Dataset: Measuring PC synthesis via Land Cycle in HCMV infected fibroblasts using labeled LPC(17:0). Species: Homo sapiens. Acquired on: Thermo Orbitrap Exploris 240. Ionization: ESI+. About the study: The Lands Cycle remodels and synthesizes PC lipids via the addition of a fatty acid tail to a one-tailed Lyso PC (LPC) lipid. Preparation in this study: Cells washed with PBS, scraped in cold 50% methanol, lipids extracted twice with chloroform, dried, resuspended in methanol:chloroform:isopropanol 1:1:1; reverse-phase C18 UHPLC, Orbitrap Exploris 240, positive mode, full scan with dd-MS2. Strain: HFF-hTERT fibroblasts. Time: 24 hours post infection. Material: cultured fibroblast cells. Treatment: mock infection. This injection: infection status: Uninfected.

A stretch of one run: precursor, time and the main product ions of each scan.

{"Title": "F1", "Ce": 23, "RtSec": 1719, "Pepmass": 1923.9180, "ions": [[338.2899,1000],[478.3676,932],[268.2762,892],[152.1847,826],[221.5343,820],[229.7542,817],[159.0424,789],[442.5328,748],[288.3438,720]]}

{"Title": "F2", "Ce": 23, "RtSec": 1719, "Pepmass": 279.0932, "ions": [[279.0937,1000],[52.9770,233],[200.8868,197],[88.8820,185],[197.9788,183],[177.1362,177]]}

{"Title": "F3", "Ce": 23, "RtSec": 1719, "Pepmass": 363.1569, "ions": [[363.1571,1000],[233.0547,532],[68.0719,308],[82.0337,278],[205.0972,277],[114.8831,247]]}

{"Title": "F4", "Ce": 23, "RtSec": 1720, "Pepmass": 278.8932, "ions": [[224.7603,1000],[82.9976,917],[55.0490,840]]}

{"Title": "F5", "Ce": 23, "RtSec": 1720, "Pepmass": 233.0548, "ions": [[233.0542,1000],[202.0655,203],[88.9781,186],[80.0926,128],[165.1747,114]]}

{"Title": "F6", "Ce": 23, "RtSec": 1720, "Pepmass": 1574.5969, "ions": [[864.3403,1000],[476.3572,846],[1104.7113,812],[251.5555,811],[307.5441,761],[494.8171,745],[273.0316,730],[975.3431,722],[163.9729,651]]}

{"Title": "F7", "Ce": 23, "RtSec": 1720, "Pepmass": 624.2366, "ions": [[295.1029,1000],[239.0951,655],[301.8016,496],[155.9453,466],[380.3609,442],[115.9887,433]]}

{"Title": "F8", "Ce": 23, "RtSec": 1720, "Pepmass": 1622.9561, "ions": [[1301.2955,1000],[193.5797,948],[653.2712,936],[1495.4860,927],[996.4757,926],[623.7027,924],[402.2608,857],[390.6254,781]]}

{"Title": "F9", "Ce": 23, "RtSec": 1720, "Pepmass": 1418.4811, "ions": [[444.0974,1000],[744.2240,965],[1400.3550,942],[1215.6505,941],[285.6992,765]]}

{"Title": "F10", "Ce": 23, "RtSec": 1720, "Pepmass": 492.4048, "ions": [[102.9882,1000],[212.7394,880],[117.0450,879],[116.7624,863],[63.3997,829],[82.9684,696]]}

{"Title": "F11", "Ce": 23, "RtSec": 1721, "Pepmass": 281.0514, "ions": [[281.0516,1000],[188.0274,579],[270.7207,569],[206.1133,562],[208.1596,561],[176.0414,544],[75.0546,524],[51.0232,450]]}

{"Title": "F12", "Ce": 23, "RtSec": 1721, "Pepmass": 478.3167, "ions": [[65.1408,1000],[170.9055,872],[52.2279,831],[123.4184,787],[89.8446,766],[75.2869,761],[190.9615,760],[61.4297,749],[160.1864,746],[57.5595,744],[52.8214,730],[99.7916,725],[104.3799,708]]}
